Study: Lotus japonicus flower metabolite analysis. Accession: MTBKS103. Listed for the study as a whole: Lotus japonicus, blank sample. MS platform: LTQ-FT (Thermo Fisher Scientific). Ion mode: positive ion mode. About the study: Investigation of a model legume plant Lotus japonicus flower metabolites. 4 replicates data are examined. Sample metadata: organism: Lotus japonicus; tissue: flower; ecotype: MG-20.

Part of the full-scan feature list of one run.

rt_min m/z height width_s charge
5.08 280.994 1.1e5 7 -
5.08 296.971 4.4e4 6 -
5.09 265.016 6.0e4 8 -
5.12 213.019 8.2e4 4 -
5.14 257.977 2.4e4 5 -
5.15 317.184 5.2e4 2 -
5.15 333.159 2.5e4 5 -
5.18 213.018 8.1e4 4 -
5.18 208.040 2.7e4 3 -
5.26 250.209 2.4e4 5 -
5.30 224.186 3.9e4 2 -
5.31 249.206 7.2e4 18 -
5.36 342.140 3.0e4 7 -
5.37 294.264 6.4e4 18 -
5.37 266.233 4.6e4 15 -
5.48 287.158 1.7e5 2 -
5.51 289.160 1.8e4 6 -
5.55 245.115 4.9e4 21 -
5.55 288.166 3.0e4 22 -
5.55 201.088 2.2e4 2 -
5.61 208.884 3.3e4 2 -
5.62 542.733 4.2e4 9 -
5.63 374.809 5.4e4 15 -
5.63 458.771 4.9e4 9 -
5.63 710.658 2.3e4 9 1
5.63 626.695 2.3e4 9 -
5.69 342.819 3.2e4 6 -
5.69 380.775 2.0e4 6 -
5.72 206.886 5.0e4 15 -
5.73 287.162 2.0e5 23 -
5.73 290.849 1.9e5 3 -
5.73 292.846 2.5e4 15 -
5.73 376.808 2.1e4 15 -
5.73 626.696 1.9e4 5 -
5.74 208.886 5.6e4 2 -
5.82 341.027 4.4e4 4 -
5.83 303.071 5.4e4 4 -
5.86 265.115 3.1e5 6 1
5.86 381.261 2.5e4 6 -
5.91 399.145 7.2e4 5 -
5.95 249.206 5.8e4 50 -
5.95 294.264 4.2e4 16 1
5.95 279.130 3.2e4 6 -
5.95 266.233 3.1e4 18 -
5.98 338.254 2.4e4 6 -
5.99 293.146 8.2e4 5 -
6.02 207.159 3.9e4 2 -
6.06 300.129 3.7e4 6 -
6.08 207.158 4.1e4 3 -
6.12 250.209 1.8e4 3 -
6.13 295.114 2.2e4 5 -
6.15 396.260 2.1e4 8 -
6.16 328.124 4.9e4 12 -
6.17 259.113 4.7e4 2 -
6.18 504.193 2.6e4 10 -
6.20 249.002 1.1e5 2 -
6.20 258.110 1.4e5 7 -
6.20 564.215 4.5e4 6 1
6.23 490.177 4.9e4 13 1
6.23 455.117 3.4e4 8 -
6.23 374.166 1.8e4 8 -
6.24 434.187 7.8e4 8 1
6.24 417.161 2.0e4 6 -
6.28 325.113 4.7e5 8 1
6.29 342.140 4.6e4 8 -
6.29 522.204 2.4e4 10 -
6.30 204.089 9.6e4 2 -
6.33 207.157 6.5e4 2 -
6.33 365.107 3.8e4 2 -
6.33 360.150 1.9e5 12 1
6.35 702.268 5.7e4 9 1
6.35 219.027 3.8e4 13 -
6.37 262.127 2.3e5 2 -
6.37 723.198 2.0e4 6 -
6.40 381.075 4.5e4 3 -
6.41 519.179 3.5e4 12 1
6.42 204.086 1.3e5 2 -
6.44 381.072 3.4e4 2 -
6.46 608.205 1.9e4 9 -
6.53 294.264 5.1e4 14 1
6.54 381.080 5.9e4 24 -
6.54 272.134 3.9e4 6 -
6.54 723.199 2.3e4 8 -
6.57 360.151 4.7e5 20 1
6.57 702.269 1.3e5 18 1
6.58 1044.388 8.4e4 17 1
6.58 1386.509 4.7e4 16 1
6.58 388.182 4.0e4 10 -
6.59 685.243 1.9e4 13 -
6.61 325.113 9.7e4 9 1
6.61 522.204 4.3e4 8 -
6.62 343.124 3.1e4 9 -
6.62 342.140 2.0e4 5 -
6.67 458.188 5.7e5 9 1
6.67 364.270 6.7e4 8 1
6.67 800.306 6.1e4 8 -
6.67 1142.425 4.0e4 8 1
6.67 322.223 2.0e4 8 -
6.68 365.107 4.6e4 3 -
6.69 231.134 1.7e5 8 1
